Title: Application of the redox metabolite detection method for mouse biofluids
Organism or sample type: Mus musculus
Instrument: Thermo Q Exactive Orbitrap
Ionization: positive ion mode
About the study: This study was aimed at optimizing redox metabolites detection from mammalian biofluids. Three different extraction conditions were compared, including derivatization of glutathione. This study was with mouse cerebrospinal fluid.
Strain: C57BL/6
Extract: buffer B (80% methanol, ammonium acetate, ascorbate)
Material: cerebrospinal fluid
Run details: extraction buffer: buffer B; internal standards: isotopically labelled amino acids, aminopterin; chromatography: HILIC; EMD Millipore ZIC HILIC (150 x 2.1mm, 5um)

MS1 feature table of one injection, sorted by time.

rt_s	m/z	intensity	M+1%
8	183.101	2.7e4	-
8	737.545	2.5e4	-
10	178.035	3.7e4	-
10	304.899	2.9e4	-
10	171.186	2.9e4	-
11	355.284	2.9e4	-
11	203.143	2.9e4	-
14	153.127	3.1e4	-
14	658.509	2.9e4	-
17	392.373	3.1e4	-
17	252.217	2.8e4	-
19	392.168	3.3e4	-
22	738.659	3.8e4	-
22	362.369	3.3e4	-
22	560.415	2.6e4	-
23	141.051	2.5e4	-
25	533.387	4.5e4	-
25	758.220	3.0e4	-
25	516.389	2.9e4	-
25	332.999	2.8e4	-
25	280.162	2.6e4	-
25	109.101	2.5e4	-
25	332.005	2.3e4	-
26	251.046	3.7e4	-
26	197.154	3.3e4	-
26	644.509	2.7e4	-
26	198.001	2.7e4	-
26	289.273	2.6e4	-
26	121.040	2.4e4	-
28	193.122	2.8e4	-
28	191.128	2.5e4	-
30	752.513	2.3e4	-
31	125.096	3.5e4	-
31	150.112	3.4e4	-
31	685.615	3.4e4	-
31	389.396	2.6e4	-
33	111.117	2.9e4	-
34	151.012	3.3e4	-
34	189.148	3.0e4	-
34	305.171	2.8e4	-
34	146.173	2.6e4	-
36	312.228	3.4e4	-
36	477.325	2.9e4	-
37	355.284	2.5e4	-
39	250.891	2.6e4	-
40	185.154	2.1e4	-
42	226.097	3.4e4	-
42	158.190	3.3e4	-
42	588.446	3.1e4	-
42	769.708	2.7e4	-
42	306.300	2.6e4	-
42	362.209	2.4e4	-
43	480.234	2.7e4	-
43	175.112	2.7e4	-
43	131.118	2.5e4	-
43	139.075	2.3e4	-
45	806.721	3.2e4	-
45	138.091	2.6e4	-
45	280.162	2.5e4	-
45	464.144	2.3e4	-
45	229.086	2.2e4	-
45	136.076	2.0e4	-
48	317.149	3.3e4	-
48	280.104	2.9e4	-
48	183.101	2.9e4	-
48	296.242	2.7e4	-
48	759.220	2.6e4	-
48	322.909	2.5e4	-
48	278.247	2.0e4	-
49	74.114	8.2e4	-
49	75.102	5.0e4	-
49	444.404	3.6e4	-
49	118.086	2.6e4	-
51	74.104	4.3e4	-
51	657.584	3.5e4	-
51	291.252	2.7e4	-
51	445.332	2.6e4	-
51	142.086	2.5e4	-
51	141.051	2.4e4	-
51	336.105	2.2e4	-
51	527.434	2.1e4	-
51	376.305	2.0e4	-
52	200.201	3.1e4	-
52	98.096	2.3e4	-
52	154.086	2.2e4	-
52	471.104	2.1e4	-
54	934.873	3.3e4	-
54	121.040	3.3e4	-
54	268.190	2.5e4	-
54	713.647	2.5e4	-
54	332.005	2.3e4	-
54	138.055	2.0e4	-
55	417.039	3.6e4	-
55	127.075	2.6e4	-
55	839.785	2.5e4	-
55	405.299	2.5e4	-
55	202.921	2.3e4	-
57	173.119	4.3e4	-
57	109.101	3.2e4	-
57	235.180	3.0e4	-
57	125.096	2.5e4	-
58	384.310	3.2e4	-
58	574.494	3.2e4	-
58	510.436	2.9e4	-
58	247.226	2.4e4	-
58	288.253	2.1e4	-
60	220.182	3.7e4	-
60	926.813	3.3e4	-
60	710.627	3.1e4	-
60	161.165	2.2e4	-
60	212.164	2.2e4	-
61	616.477	3.9e4	-
61	293.195	2.2e4	-
63	150.112	3.7e4	-
63	658.508	3.4e4	-
63	682.596	3.2e4	-
63	79.021	3.0e4	-
63	275.258	2.9e4	-
64	355.284	3.3e4	-
64	124.039	3.0e4	-
64	535.265	3.0e4	-
64	741.678	2.5e4	-
64	279.180	2.3e4	-
64	160.120	2.3e4	-
66	422.337	3.1e4	-
66	91.054	2.3e4	-
67	220.177	3.3e4	-
67	752.513	3.1e4	-
67	872.767	3.0e4	-
69	205.137	3.2e4	-
69	193.002	3.2e4	-
69	185.153	2.7e4	-
69	187.180	2.2e4	-
70	75.102	4.7e4	-
70	510.311	3.7e4	-
70	866.812	3.7e4	-
70	252.217	2.8e4	-
72	337.296	3.5e4	-
72	685.615	3.2e4	-
72	217.107	2.6e4	-
72	461.272	2.4e4	-
72	708.512	2.3e4	-
72	118.068	2.2e4	-
72	146.173	2.0e4	-
73	237.169	3.9e4	-
73	410.186	3.9e4	-
73	516.390	3.0e4	-
73	517.388	3.0e4	-
73	139.075	3.0e4	-
73	197.154	2.9e4	-
73	839.785	2.7e4	-
73	172.097	2.6e4	-
73	344.892	2.4e4	-
75	122.060	2.7e4	-
75	362.210	2.4e4	-
75	769.708	2.3e4	-
75	74.060	2.2e4	-
76	322.909	4.2e4	-
76	168.123	3.5e4	-
76	115.075	3.0e4	-
76	158.117	2.5e4	-
76	450.369	2.5e4	-
78	227.200	2.6e4	-
78	428.336	2.6e4	-
78	180.159	2.4e4	-
78	294.263	2.4e4	-
78	238.180	2.2e4	-
78	300.201	2.2e4	-
79	198.112	3.0e4	-
79	713.647	2.4e4	-
79	202.922	2.0e4	-
81	120.044	2.3e4	-
81	371.162	2.1e4	-
82	247.226	2.7e4	-
82	111.117	2.6e4	-
82	127.075	2.4e4	-
82	767.693	2.4e4	-
82	193.159	2.3e4	-
82	356.221	2.0e4	-
85	74.080	5.2e4	-
85	797.740	3.8e4	-
85	629.553	2.9e4	-
85	686.199	2.7e4	-
85	480.233	2.5e4	-
85	131.086	2.5e4	-
85	891.818	2.5e4	-
85	305.171	2.4e4	-
85	278.247	2.3e4	-
87	306.300	3.4e4	-
87	172.141	2.7e4	-
87	540.447	2.4e4	-
87	188.129	2.3e4	-
87	229.086	2.3e4	-
87	277.237	2.2e4	-
88	223.063	2.9e4	-
90	352.305	1.9e4	-
91	339.311	9.2e4	-
91	444.308	4.0e4	-
91	74.103	3.3e4	-
91	710.628	2.7e4	-
